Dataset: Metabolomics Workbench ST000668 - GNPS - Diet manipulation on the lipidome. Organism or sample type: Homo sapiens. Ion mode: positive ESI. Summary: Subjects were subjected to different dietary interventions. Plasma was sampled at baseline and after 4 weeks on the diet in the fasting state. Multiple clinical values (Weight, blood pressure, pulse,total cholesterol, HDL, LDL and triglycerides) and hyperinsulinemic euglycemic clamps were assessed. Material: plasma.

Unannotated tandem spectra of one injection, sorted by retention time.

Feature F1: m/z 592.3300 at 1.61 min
(279.231 64)
(371.229 320)
(496.338 163)
(497.344 68)
(503.412 37)
(521.421 82)
(525.232 48)
(533.260 37)
(539.421 79)
(556.442 999)
(561.399 827)
(584.310 242)
(584.470 61)
(592.332 128)

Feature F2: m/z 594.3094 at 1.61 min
(279.232 63)
(371.225 262)
(496.342 220)
(497.345 101)
(533.260 70)
(534.297 128)
(539.416 106)
(556.440 999)
(557.457 77)
(561.397 868)
(584.307 190)
(584.473 87)
(592.335 300)
(594.307 929)

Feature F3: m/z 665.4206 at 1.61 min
(371.230 183)
(496.344 198)
(497.346 70)
(533.261 91)
(534.282 143)
(539.413 87)
(556.439 881)
(557.458 95)
(561.399 676)
(584.310 243)
(584.478 119)
(592.333 175)
(594.309 999)
(665.423 416)

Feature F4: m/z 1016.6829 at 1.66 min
(459.249 40)
(496.341 15)
(518.321 230)
(519.325 17)
(520.328 16)
(1013.654 999)
(1014.664 15)

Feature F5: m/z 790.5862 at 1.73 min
(133.085 28)
(177.112 21)
(221.139 6)
(429.316 8)
(518.318 8)
(547.330 51)
(591.358 109)
(729.530 6)
(746.561 399)
(773.561 12)
(788.066 6)
(790.588 999)

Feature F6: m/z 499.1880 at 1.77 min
(104.106 49)
(125.000 90)
(127.006 50)
(184.073 999)
(185.076 564)
(186.077 686)
(187.080 173)
(313.272 54)
(316.285 40)
(457.150 414)
(479.331 45)
(480.342 78)
(481.336 519)
(496.342 75)

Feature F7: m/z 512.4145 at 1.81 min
(89.060 31)
(125.001 30)
(133.085 127)
(177.111 41)
(184.073 625)
(235.150 28)
(327.199 251)
(477.395 27)
(478.329 115)
(492.342 42)
(495.393 106)
(496.339 999)
(510.353 655)
(512.415 502)

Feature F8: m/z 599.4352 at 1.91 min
(59.062 13)
(133.086 31)
(177.112 26)
(319.194 60)
(327.202 16)
(337.205 186)
(355.213 12)
(371.228 216)
(379.252 29)
(553.430 51)
(570.350 11)
(570.457 999)
(599.436 215)

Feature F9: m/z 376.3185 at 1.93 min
(133.084 60)
(133.099 33)
(149.132 54)
(151.096 999)
(153.124 46)
(156.135 37)
(169.160 43)
(277.248 37)
(301.282 58)
(319.290 182)
(319.304 161)
(335.172 40)
(336.323 342)
(376.317 495)

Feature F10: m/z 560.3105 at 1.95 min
(146.980 24)
(327.289 60)
(339.288 13)
(426.358 23)
(473.263 450)
(480.306 24)
(480.344 162)
(501.238 51)
(532.336 999)
(532.388 120)
(560.309 260)

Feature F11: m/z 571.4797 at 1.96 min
(89.061 101)
(133.086 353)
(134.089 89)
(177.112 188)
(178.115 70)
(371.227 798)
(372.231 999)
(473.263 295)
(480.345 129)
(501.236 96)
(532.336 770)
(532.386 101)
(554.434 209)
(560.310 561)

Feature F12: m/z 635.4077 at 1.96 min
(133.085 15)
(177.111 22)
(371.228 137)
(372.231 153)
(473.263 17)
(532.336 43)
(554.433 44)
(560.312 42)
(571.349 11)
(571.460 999)
(635.411 347)

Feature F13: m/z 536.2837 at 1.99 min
(133.085 43)
(177.111 48)
(183.041 12)
(221.138 14)
(229.002 41)
(283.175 20)
(327.200 467)
(435.168 119)
(491.230 27)
(501.395 12)
(509.402 88)
(510.350 19)
(526.429 999)
(536.286 21)

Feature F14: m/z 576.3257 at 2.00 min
(119.085 324)
(133.064 75)
(263.128 81)
(307.117 29)
(327.200 188)
(397.198 65)
(435.169 251)
(491.232 51)
(501.393 26)
(509.404 94)
(526.427 999)
(531.271 438)
(536.284 35)
(576.327 719)

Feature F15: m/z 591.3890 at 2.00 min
(59.062 14)
(263.129 31)
(327.202 31)
(397.200 33)
(411.177 16)
(435.169 36)
(491.233 15)
(509.404 18)
(526.430 145)
(531.271 203)
(575.410 821)
(576.328 276)
(576.414 480)
(591.384 999)

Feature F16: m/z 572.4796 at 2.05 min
(133.086 133)
(134.089 43)
(177.111 90)
(184.072 107)
(283.175 483)
(371.227 112)
(372.230 261)
(373.232 314)
(465.378 177)
(482.360 225)
(482.404 999)
(531.166 34)
(554.361 36)
(555.436 108)

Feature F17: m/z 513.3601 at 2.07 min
(184.072 67)
(186.079 58)
(223.051 90)
(244.998 61)
(271.206 85)
(279.114 87)
(321.030 132)
(335.178 111)
(353.188 93)
(374.303 356)
(377.090 275)
(433.153 999)
(457.150 57)
(513.362 457)

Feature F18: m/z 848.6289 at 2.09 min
(133.085 13)
(371.227 25)
(531.272 24)
(553.435 11)
(570.457 164)
(589.327 999)
(589.444 18)
(635.385 32)
(848.629 414)

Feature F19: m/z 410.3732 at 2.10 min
(59.062 622)
(123.115 48)
(135.116 94)
(137.100 39)
(137.135 39)
(147.121 56)
(149.127 85)
(209.158 77)
(307.299 70)
(317.276 35)
(317.284 81)
(335.293 697)
(352.321 999)
(410.376 40)

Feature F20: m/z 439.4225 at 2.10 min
(89.060 201)
(133.086 522)
(134.089 223)
(151.096 70)
(177.112 91)
(178.115 37)
(239.148 999)
(240.152 796)
(307.297 33)
(317.283 67)
(335.294 392)
(352.320 681)
(410.373 111)
(422.353 498)

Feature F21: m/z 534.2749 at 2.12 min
(321.026 35)
(327.289 50)
(377.090 111)
(433.152 685)
(473.262 612)
(475.267 31)
(478.208 28)
(489.213 47)
(511.356 114)
(531.271 114)
(531.386 58)
(532.273 68)
(532.335 999)
(534.271 400)

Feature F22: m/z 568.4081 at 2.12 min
(244.997 62)
(321.028 75)
(377.089 190)
(433.151 999)
(473.262 394)
(475.267 46)
(489.213 64)
(510.350 182)
(511.355 100)
(531.272 98)
(532.268 67)
(532.334 723)
(534.272 556)
(534.341 100)

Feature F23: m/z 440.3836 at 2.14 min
(133.085 99)
(134.088 16)
(177.112 66)
(195.123 36)
(239.148 999)
(240.151 35)
(241.153 45)
(377.088 19)
(377.325 17)
(421.351 384)
(423.356 28)
(438.296 21)
(438.376 762)
(440.382 81)

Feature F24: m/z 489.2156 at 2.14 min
(147.020 132)
(165.031 74)
(177.112 38)
(239.148 999)
(240.154 74)
(241.152 92)
(321.028 384)
(377.091 864)
(421.352 555)
(423.356 80)
(433.153 702)
(438.379 995)
(440.383 164)
(489.215 591)

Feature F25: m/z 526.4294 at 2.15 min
(89.060 29)
(124.999 16)
(133.086 76)
(177.112 32)
(184.073 341)
(327.201 245)
(327.290 23)
(453.122 19)
(492.343 116)
(509.182 85)
(509.404 45)
(510.355 999)
(526.431 523)

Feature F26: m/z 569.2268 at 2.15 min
(133.086 57)
(177.112 39)
(184.073 109)
(239.148 23)
(283.178 25)
(327.201 460)
(453.123 60)
(492.345 112)
(509.186 170)
(509.404 108)
(510.353 999)
(511.361 38)
(526.430 978)
(569.228 502)

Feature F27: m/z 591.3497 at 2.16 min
(59.063 36)
(119.085 115)
(133.065 46)
(235.146 22)
(243.098 16)
(263.126 126)
(307.117 22)
(397.199 99)
(411.178 44)
(510.352 68)
(526.429 61)
(531.271 672)
(569.225 69)
(576.329 999)

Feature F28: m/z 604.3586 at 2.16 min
(263.128 97)
(339.251 46)
(397.199 95)
(411.181 40)
(510.353 67)
(526.431 65)
(531.271 682)
(532.280 37)
(569.228 86)
(569.415 39)
(576.327 999)
(591.333 350)
(591.461 222)
(604.362 66)

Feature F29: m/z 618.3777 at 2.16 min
(88.113 485)
(263.127 50)
(339.251 30)
(397.198 64)
(411.180 34)
(510.353 54)
(526.429 41)
(531.273 419)
(569.227 52)
(576.329 726)
(591.338 232)
(591.457 109)
(604.360 40)
(618.378 999)

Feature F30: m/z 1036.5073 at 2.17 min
(119.085 41)
(263.127 17)
(307.117 16)
(397.198 61)
(411.181 25)
(531.274 999)
(548.299 492)
(576.330 108)
(591.334 42)
(591.460 23)
(618.377 216)
(618.478 152)
(632.392 74)
(1036.508 253)

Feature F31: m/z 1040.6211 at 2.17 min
(184.073 12)
(397.201 22)
(411.181 12)
(492.342 18)
(510.355 999)
(531.274 375)
(548.299 141)
(553.253 20)
(576.329 20)
(618.377 48)
(618.478 29)
(632.396 15)
(1036.511 105)
(1040.622 170)

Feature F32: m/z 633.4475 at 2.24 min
(279.230 49)
(313.203 97)
(331.216 111)
(531.273 250)
(548.305 41)
(551.437 119)
(573.417 126)
(575.466 90)
(576.466 44)
(589.327 999)
(589.428 53)
(593.477 64)
(611.425 52)
(633.452 714)

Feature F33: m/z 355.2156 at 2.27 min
(133.086 37)
(151.096 999)
(274.273 20)
(295.187 20)
(313.204 153)
(331.214 155)
(333.298 191)
(350.285 13)
(350.325 134)

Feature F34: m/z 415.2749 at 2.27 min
(119.084 40)
(151.095 308)
(274.272 28)
(295.192 56)
(313.205 339)
(331.215 309)
(333.299 164)
(350.325 87)
(355.219 78)
(355.252 79)
(355.281 999)
(373.227 89)
(373.258 76)
(373.289 25)

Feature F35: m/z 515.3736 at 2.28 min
(147.020 63)
(165.032 67)
(313.201 64)
(321.027 391)
(331.214 65)
(355.281 165)
(373.258 47)
(377.090 999)
(415.304 59)
(433.154 539)
(489.215 812)
(506.240 138)
(506.360 59)
(515.368 51)

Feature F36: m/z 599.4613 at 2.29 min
(119.085 148)
(133.064 100)
(321.029 148)
(355.281 84)
(377.091 483)
(411.176 78)
(433.154 310)
(489.216 585)
(506.240 71)
(515.364 88)
(531.171 78)
(531.274 999)
(531.380 178)
(599.464 356)

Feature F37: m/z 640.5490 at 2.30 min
(133.086 43)
(177.112 35)
(279.234 13)
(327.201 14)
(371.226 16)
(415.254 283)
(531.276 15)
(577.476 13)
(611.471 30)
(615.459 43)
(617.474 407)
(626.486 11)
(628.499 999)
(640.549 112)

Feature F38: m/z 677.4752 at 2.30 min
(177.111 21)
(279.231 16)
(283.175 19)
(415.253 230)
(559.468 24)
(577.485 62)
(611.472 34)
(615.461 49)
(617.173 19)
(617.473 488)
(628.499 999)
(640.457 93)
(640.550 172)
(677.479 225)

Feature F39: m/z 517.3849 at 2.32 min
(151.099 88)
(237.148 219)
(239.160 69)
(263.237 102)
(283.264 128)
(301.216 240)
(355.285 86)
(377.092 177)
(377.265 999)
(377.329 88)
(378.268 190)
(378.354 212)
(395.204 87)
(517.385 809)

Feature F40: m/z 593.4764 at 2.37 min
(147.114 51)
(301.209 68)
(323.179 32)
(365.320 41)
(383.197 999)
(383.264 44)
(383.331 803)
(403.351 37)
(522.429 37)
(540.448 45)
(558.457 240)
(575.468 66)
(576.469 103)
(593.475 740)

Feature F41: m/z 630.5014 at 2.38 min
(133.085 74)
(383.197 342)
(383.331 353)
(415.252 58)
(416.258 93)
(417.259 121)
(557.458 48)
(558.459 202)
(575.467 107)
(576.469 83)
(593.354 44)
(593.409 50)
(593.473 715)
(630.502 999)

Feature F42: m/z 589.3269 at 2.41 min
(59.062 83)
(133.085 25)
(177.111 27)
(283.174 14)
(327.201 340)
(523.420 77)
(540.446 999)
(589.325 355)

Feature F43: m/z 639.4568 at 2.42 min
(327.202 49)
(359.215 16)
(361.231 18)
(523.419 18)
(540.447 270)
(589.325 303)
(589.429 999)
(622.315 11)
(639.456 315)

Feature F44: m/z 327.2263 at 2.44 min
(300.291 552)
(321.197 29)
(321.236 58)
(327.224 999)

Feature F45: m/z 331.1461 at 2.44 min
(150.022 41)
(205.098 12)
(220.124 173)
(223.144 12)
(233.043 64)
(235.150 26)
(235.163 70)
(300.294 345)
(321.201 45)
(327.229 999)
(331.146 61)

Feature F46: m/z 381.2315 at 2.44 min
(150.035 46)
(220.122 96)
(235.149 209)
(247.074 45)
(300.290 251)
(321.208 239)
(321.254 93)
(327.080 62)
(327.102 60)
(327.225 919)
(331.142 120)
(339.219 999)
(357.229 190)
(362.231 80)

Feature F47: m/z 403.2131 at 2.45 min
(149.022 810)
(167.033 101)
(191.065 102)
(220.124 151)
(300.287 246)
(321.202 235)
(327.077 79)
(327.227 536)
(331.144 105)
(339.221 999)
(357.231 143)
(381.262 472)
(391.287 93)
(403.213 84)

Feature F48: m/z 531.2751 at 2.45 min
(119.086 120)
(133.085 63)
(177.111 70)
(184.073 34)
(239.148 32)
(283.175 696)
(327.226 22)
(339.220 28)
(381.265 30)
(472.312 23)
(479.392 139)
(496.337 99)
(496.418 999)
(531.270 65)

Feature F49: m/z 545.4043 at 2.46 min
(177.111 25)
(239.149 21)
(283.174 418)
(327.225 29)
(381.267 46)
(471.305 25)
(472.307 60)
(478.338 17)
(479.391 132)
(496.337 84)
(496.419 810)
(531.272 103)
(531.381 168)
(545.401 999)

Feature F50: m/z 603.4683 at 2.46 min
(283.173 130)
(321.209 62)
(339.220 236)
(472.311 39)
(496.420 314)
(531.271 53)
(531.380 73)
(545.401 999)
(559.471 38)
(560.472 46)
(577.479 102)
(595.434 165)
(595.488 60)
(603.465 223)

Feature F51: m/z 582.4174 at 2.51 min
(104.107 11)
(146.982 22)
(184.073 116)
(300.289 16)
(341.305 69)
(443.254 16)
(487.279 769)
(506.358 45)
(524.370 999)
(546.353 973)
(582.424 98)

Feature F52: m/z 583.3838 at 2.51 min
(163.111 14)
(184.073 29)
(203.143 10)
(219.175 999)
(487.277 53)
(506.361 17)
(524.370 279)
(525.373 116)
(546.352 70)
(583.384 529)

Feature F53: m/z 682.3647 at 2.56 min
(525.181 16)
(581.244 87)
(622.340 7)
(637.307 172)
(659.288 340)
(680.182 6)
(682.365 999)

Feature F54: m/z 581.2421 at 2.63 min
(184.072 179)
(195.121 209)
(337.023 85)
(391.340 298)
(393.085 63)
(398.203 21)
(399.211 21)
(408.368 176)
(469.117 55)
(525.180 191)
(532.371 64)
(533.277 247)
(550.385 851)
(581.239 999)

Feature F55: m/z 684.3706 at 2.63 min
(195.122 38)
(337.022 73)
(391.341 109)
(393.085 59)
(408.368 70)
(469.116 35)
(525.179 174)
(533.280 114)
(550.385 357)
(581.242 922)
(583.249 50)
(639.310 119)
(661.320 82)
(684.367 999)

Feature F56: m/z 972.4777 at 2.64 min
(581.242 108)
(582.245 15)
(637.303 999)
(638.310 161)
(654.331 341)
(655.335 43)
(684.367 11)
(695.357 85)
(972.482 121)

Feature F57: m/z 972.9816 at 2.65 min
(525.179 11)
(581.242 111)
(582.245 40)
(637.304 999)
(638.309 443)
(639.311 30)
(654.331 259)
(655.335 127)
(972.984 225)

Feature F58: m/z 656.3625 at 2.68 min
(413.323 10)
(526.183 30)
(527.186 58)
(581.243 19)
(582.246 84)
(583.250 338)
(637.305 46)
(638.309 45)
(639.311 999)

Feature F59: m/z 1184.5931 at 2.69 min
(119.086 19)
(397.201 40)
(411.180 20)
(527.185 25)
(531.275 999)
(548.301 96)
(582.246 28)
(583.249 118)
(637.305 83)
(639.312 180)
(654.332 28)
(656.338 19)
(659.287 16)
(1184.600 430)

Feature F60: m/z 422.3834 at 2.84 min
(57.072 54)
(89.061 68)
(133.087 141)
(149.021 22)
(151.096 490)
(195.123 42)
(319.284 999)
(319.306 113)
(335.073 22)
(339.219 45)
(381.253 38)
(387.327 24)
(405.357 399)
(422.384 475)

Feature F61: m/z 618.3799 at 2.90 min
(88.113 314)
(119.086 13)
(337.234 13)
(338.237 12)
(531.273 56)
(589.326 999)
(589.443 23)
(618.376 977)

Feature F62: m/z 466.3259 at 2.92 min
(133.086 11)
(142.027 17)
(155.010 36)
(239.153 20)
(294.315 349)
(312.325 209)
(392.295 49)
(413.339 24)
(421.340 12)
(431.354 30)
(448.315 166)
(449.364 50)
(464.819 17)
(466.328 999)

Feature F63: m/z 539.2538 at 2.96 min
(104.104 22)
(121.029 21)
(124.999 37)
(131.051 88)
(131.086 66)
(149.023 999)
(159.079 134)
(167.032 163)
(184.072 138)
(191.071 57)
(209.082 71)
(279.154 68)
(391.284 106)
(483.197 36)

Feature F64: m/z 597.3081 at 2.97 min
(59.063 32)
(419.185 31)
(539.244 16)
(539.385 30)
(553.254 999)
(561.496 10)
(562.489 25)
(569.230 354)
(569.385 12)
(569.414 12)
(569.493 13)
(597.309 139)

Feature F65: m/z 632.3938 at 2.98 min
(102.127 98)
(151.074 196)
(417.371 411)
(419.188 54)
(482.374 55)
(553.254 999)
(557.384 131)
(562.503 36)
(569.227 378)
(593.460 39)
(597.306 232)
(597.447 316)
(610.430 502)
(632.400 185)

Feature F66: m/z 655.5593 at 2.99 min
(59.063 136)
(417.373 386)
(482.383 67)
(553.255 999)
(557.378 112)
(562.486 103)
(569.226 391)
(582.250 227)
(597.305 319)
(597.452 324)
(610.428 487)
(632.386 421)
(638.310 555)
(655.565 311)

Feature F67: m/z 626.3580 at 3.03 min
(88.113 35)
(159.079 47)
(263.128 70)
(397.203 90)
(411.178 45)
(510.390 73)
(531.272 999)
(538.389 89)
(539.256 200)
(567.458 34)
(584.313 176)
(584.476 65)
(609.395 45)
(626.359 178)

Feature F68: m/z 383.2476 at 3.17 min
(235.240 19)
(253.251 204)
(271.262 63)
(323.224 26)
(327.289 999)
(331.320 10)
(341.235 125)
(345.297 621)
(351.308 340)
(359.244 71)
(362.325 89)

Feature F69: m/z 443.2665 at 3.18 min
(149.022 503)
(253.250 175)
(327.289 999)
(341.237 793)
(345.298 588)
(351.309 371)
(359.246 469)
(383.250 223)
(383.279 174)
(383.328 166)
(391.280 258)
(401.292 169)
(413.265 794)
(443.264 204)

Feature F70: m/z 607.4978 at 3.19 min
(219.174 697)
(220.178 119)
(221.181 48)
(327.292 29)
(341.237 86)
(413.265 41)
(546.496 46)
(562.489 25)
(577.479 29)
(580.375 49)
(597.404 471)
(599.404 54)
(599.465 999)
(607.498 77)

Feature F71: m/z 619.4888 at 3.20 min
(219.174 65)
(263.236 30)
(281.247 56)
(299.259 83)
(317.268 75)
(339.251 76)
(341.237 22)
(561.487 37)
(579.499 64)
(597.399 111)
(597.506 41)
(599.464 298)
(607.485 19)
(619.492 999)

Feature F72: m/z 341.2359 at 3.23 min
(59.063 16)
(152.059 15)
(153.064 22)
(229.112 15)
(251.043 18)
(253.250 17)
(271.263 31)
(302.306 128)
(327.078 128)
(327.141 17)
(327.289 999)
(330.232 12)
(341.236 65)

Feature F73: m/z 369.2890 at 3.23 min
(233.037 19)
(271.270 15)
(285.269 15)
(302.304 111)
(327.077 79)
(327.188 17)
(327.208 20)
(327.288 746)
(341.095 86)
(341.159 25)
(341.236 74)
(341.258 15)
(359.245 43)
(369.286 999)

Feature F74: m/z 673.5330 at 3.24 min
(302.304 26)
(327.078 74)
(327.288 312)
(329.241 999)
(341.093 34)
(341.235 33)
(359.247 21)
(367.281 160)
(369.287 845)
(383.282 31)
(389.259 34)
(613.502 19)
(631.522 22)
(673.532 447)

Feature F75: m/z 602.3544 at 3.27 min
(166.021 25)
(219.174 31)
(384.188 29)
(451.305 9)
(451.373 117)
(600.421 8)
(602.354 999)

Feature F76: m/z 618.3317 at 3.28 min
(219.174 17)
(384.189 25)
(451.373 41)
(602.354 999)
(602.480 120)
(618.328 708)

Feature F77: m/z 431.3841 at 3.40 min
(149.023 999)
(167.033 193)
(178.120 43)
(191.069 93)
(209.080 144)
(228.196 62)
(236.162 145)
(250.177 281)
(266.173 82)
(279.158 174)
(362.303 69)
(391.284 824)
(408.309 161)
(431.383 229)

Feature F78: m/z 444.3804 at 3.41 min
(59.062 937)
(149.022 179)
(228.195 145)
(236.161 144)
(250.177 182)
(279.157 208)
(342.241 183)
(391.283 999)
(408.310 265)
(431.168 197)
(431.241 239)
(431.345 200)
(431.385 932)
(444.380 434)

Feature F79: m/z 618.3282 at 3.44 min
(228.266 13)
(301.139 68)
(413.265 999)
(442.366 13)
(478.321 15)
(478.344 15)
(478.387 291)
(618.327 204)

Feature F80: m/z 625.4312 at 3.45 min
(228.270 11)
(301.139 36)
(413.266 999)
(413.314 14)
(478.330 17)
(478.389 214)
(478.446 19)
(565.253 35)
(618.191 24)
(618.328 454)
(618.383 94)
(618.482 133)
(618.541 18)
(625.430 237)

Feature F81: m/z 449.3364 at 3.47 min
(59.062 999)
(149.023 919)
(167.034 175)
(191.069 77)
(209.078 33)
(261.143 27)
(279.159 160)
(356.294 100)
(391.284 605)
(436.342 679)
(449.338 178)

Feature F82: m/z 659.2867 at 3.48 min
(149.023 62)
(167.034 31)
(184.073 249)
(209.080 47)
(279.161 60)
(356.292 135)
(391.283 441)
(436.342 434)
(449.337 184)
(449.364 22)
(534.390 80)
(552.233 21)
(552.402 999)
(659.290 745)

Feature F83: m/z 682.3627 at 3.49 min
(184.072 97)
(279.158 36)
(353.190 28)
(356.293 33)
(391.284 206)
(436.342 198)
(449.339 99)
(534.394 52)
(552.401 594)
(581.279 48)
(637.343 308)
(659.298 905)
(677.292 57)
(682.367 999)

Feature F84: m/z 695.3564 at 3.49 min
(59.062 82)
(353.189 38)
(391.283 81)
(436.344 104)
(449.339 56)
(525.216 35)
(552.402 308)
(581.276 52)
(637.339 333)
(659.295 517)
(677.291 25)
(682.363 999)
(682.457 40)
(695.359 491)

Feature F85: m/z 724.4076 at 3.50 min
(88.112 65)
(353.178 23)
(391.282 85)
(436.341 87)
(449.334 28)
(449.352 21)
(552.402 268)
(581.284 72)
(609.266 24)
(637.338 389)
(659.293 422)
(677.288 23)
(682.365 999)
(695.361 812)

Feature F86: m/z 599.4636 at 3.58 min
(133.064 128)
(149.022 234)
(209.079 118)
(243.101 88)
(263.126 113)
(279.162 105)
(321.239 91)
(391.282 495)
(393.290 145)
(397.201 241)
(531.273 982)
(576.331 624)
(576.487 179)
(599.463 999)

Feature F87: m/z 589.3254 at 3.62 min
(59.062 189)
(159.117 11)
(251.044 11)
(261.109 22)
(261.127 21)
(365.324 18)
(382.122 12)
(383.255 12)
(383.329 999)
(589.326 340)

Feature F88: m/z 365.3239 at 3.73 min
(152.068 46)
(267.124 22)
(267.269 61)
(285.280 68)
(299.318 54)
(327.330 53)
(341.095 97)
(341.118 25)
(341.303 999)
(342.094 102)
(359.178 51)
(359.209 18)
(359.316 190)
(365.324 995)

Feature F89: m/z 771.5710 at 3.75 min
(301.140 13)
(341.236 42)
(341.304 117)
(359.247 25)
(359.312 71)
(365.321 37)
(381.296 999)
(383.284 15)
(401.222 24)
(401.291 18)
(413.266 862)
(457.282 74)
(457.352 22)
(771.576 110)

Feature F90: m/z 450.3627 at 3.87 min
(59.063 801)
(60.066 114)
(60.082 63)
(149.023 31)
(347.314 74)
(365.316 23)
(383.028 37)
(383.176 29)
(383.218 26)
(383.247 25)
(383.328 999)
(391.283 41)
(415.358 26)
(433.387 26)

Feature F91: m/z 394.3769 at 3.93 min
(59.062 238)
(149.023 40)
(150.025 28)
(151.028 30)
(195.122 20)
(301.288 38)
(319.300 132)
(336.325 268)
(341.094 105)
(358.202 29)
(358.307 999)
(358.366 36)
(377.328 25)
(394.379 61)
